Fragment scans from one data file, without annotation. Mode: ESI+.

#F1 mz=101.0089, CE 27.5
56.9657 100
58.9617 6
60.9586 16
70.0133 10
79.0186 47
82.0146 9
82.9984 11
83.0153 21
84.0120 12
88.0239 13
98.0851 5
101.0089 93

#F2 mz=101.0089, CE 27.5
53.0395 15
55.0186 4
55.0551 91
56.0503 3
56.9657 18
57.0344 18
58.9617 3
59.0500 13
60.0452 6
60.9585 5
71.0135 5
71.0500 15
73.0292 22
73.0655 17
74.0609 3
79.0185 4
82.9984 5
83.0151 6
83.0499 52
84.0451 5
85.0291 11
101.0088 100

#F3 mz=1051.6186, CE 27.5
537.3032 100
538.3069 1

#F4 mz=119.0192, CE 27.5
91.0547 12
101.0089 32
119.0192 100

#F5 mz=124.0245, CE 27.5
82.9984 4
101.0088 43
102.0092 1
119.0192 100
120.0199 4

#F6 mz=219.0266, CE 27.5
69.6201 57
69.6240 65
126.7090 31
135.4730 28
219.0262 100

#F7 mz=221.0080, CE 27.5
56.9656 5
82.0145 27
98.9759 13
100.0249 66
101.0088 6
116.9864 7
118.0353 54
119.0192 28
136.0456 26
137.0297 7
142.0351 5
156.9757 6
161.0297 9
174.9873 3
179.0068 6
179.0402 10
179.9810 39
194.9650 4
197.9917 100
202.9953 5
203.9698 4
216.0021 31

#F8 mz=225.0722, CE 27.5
56.9656 3
82.9986 4
98.9760 8
101.0088 52
116.9865 3
119.0192 100
124.0246 7
137.0297 18
142.0350 56
158.9725 4
158.9992 6
160.0457 11
161.0297 24
177.0094 36
178.0098 4
179.0401 35
184.0457 5
201.0090 3
202.0566 3
217.0412 4
219.0201 30
220.0207 8

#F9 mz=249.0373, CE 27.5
69.7889 16
99.4298 7
148.7086 6
156.2757 7
161.0308 7
249.0374 100

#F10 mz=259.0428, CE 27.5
56.9657 9
97.0289 3
98.9758 100
101.0087 1
116.9862 49
119.0190 2
133.0346 1
134.9966 14
153.0069 1
175.0089 3
189.0245 1
199.0215 3
217.0193 3
235.0307 1
240.9864 3
259.0407 18

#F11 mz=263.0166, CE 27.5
101.0087 20
119.0191 9
143.0191 28
143.0981 8
161.0295 39
263.0171 100

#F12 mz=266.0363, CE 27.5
98.9757 1
101.0088 5
119.0192 8
140.9885 1
158.9990 4
177.0095 19
182.9984 1
201.0096 3
217.0407 3
219.0201 23
220.0212 1
225.0085 2
243.0200 13
261.0306 100
262.0321 5

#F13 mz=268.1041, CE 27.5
136.0619 100
268.1036 8

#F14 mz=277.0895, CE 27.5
97.0287 1
277.0895 100

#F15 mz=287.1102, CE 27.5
56.9656 1
287.1099 100

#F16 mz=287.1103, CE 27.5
69.8951 1
69.8990 1
101.0086 1
119.0189 1
125.8669 1
143.0190 2
161.0296 2
264.0313 1
287.1100 100

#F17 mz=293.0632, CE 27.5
66.7935 1
75.5842 1
80.6249 1
120.7504 2
146.7492 2
173.1575 1
229.5562 2
293.0630 100

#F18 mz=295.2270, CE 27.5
55.0551 47
57.0344 17
67.0551 86
69.0707 42
79.0549 47
81.0706 100
83.0498 17
83.0862 26
86.0971 21
91.0548 29
93.0705 49
95.0861 51
97.1018 17
105.0703 25
107.0860 25
109.1015 25
119.0859 23
121.1015 19
133.1013 18
184.0735 43
277.2163 46
295.2264 31

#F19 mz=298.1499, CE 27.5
55.0551 5
56.9656 10
57.0343 5
73.0655 4
83.0497 3
85.0290 5
97.0289 1
98.9758 100
101.0601 82
116.9861 39
119.0703 2
130.9330 2
134.9964 8
172.9435 6
190.9534 3
214.9543 3
232.9643 6
250.9755 2
256.9642 14
274.9748 77
275.9785 2
292.9854 39

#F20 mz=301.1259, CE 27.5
98.9759 1
116.9868 1
139.0387 1
301.1256 100

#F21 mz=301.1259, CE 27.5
69.6494 1
98.9760 1
116.9860 1
301.1257 100

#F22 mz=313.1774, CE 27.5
235.2604 1
313.1771 100

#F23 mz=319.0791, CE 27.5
252.3131 9
293.2787 9
301.0887 14
319.0746 100

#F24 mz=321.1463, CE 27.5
55.0552 26
67.0551 46
69.0344 26
69.0709 52
79.0550 52
81.0705 89
93.0708 32
95.0863 100
105.0704 34
107.0861 55
109.1018 42
119.0863 31
131.0864 31
138.0551 32
145.1007 43
155.9055 28
215.0591 32
303.1265 42

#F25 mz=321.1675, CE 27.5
321.1671 100

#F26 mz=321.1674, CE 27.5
67.0551 1
69.0705 1
79.0552 1
81.0704 1
91.0545 1
93.0702 1
95.0860 1
105.0703 1
107.0859 1
321.1671 100

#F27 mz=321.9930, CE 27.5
98.9758 3
116.9864 1
158.9988 2
177.0094 9
182.9980 2
201.0092 9
202.0105 1
219.0200 100
220.0211 9
236.9952 1
238.9554 3
242.0361 5
256.9662 7
258.9975 2
274.9409 2
274.9764 1
277.0075 2
279.9824 1
280.9649 2
298.9766 42
299.9776 5
321.9927 5

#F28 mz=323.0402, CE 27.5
56.9657 15
84.0815 12
98.9758 100
103.0063 5
116.9862 53
121.0167 9
134.9965 15
177.0086 6
180.9785 10
189.0063 5
191.0225 5
198.9891 15
217.0016 4
219.0190 9
233.0345 4
240.9878 4
249.0280 8
258.9971 67
259.9998 5
263.0070 4
277.0079 75
301.0246 5

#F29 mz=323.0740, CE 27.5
101.0504 2
143.0189 2
160.0972 2
161.0299 2
161.1011 4
161.8967 2
162.1124 5
182.8075 2
323.0738 100

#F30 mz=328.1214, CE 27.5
57.0344 2
58.9959 3
61.0115 27
74.9909 2
75.0271 3
77.0064 2
85.0113 2
85.0291 8
87.0269 43
89.0425 2
91.0216 1
98.9847 40
105.0009 4
105.0374 4
133.0319 100
134.0352 1
146.0600 1
174.9922 4
176.9896 2
178.0864 3
196.0969 12
328.1212 67
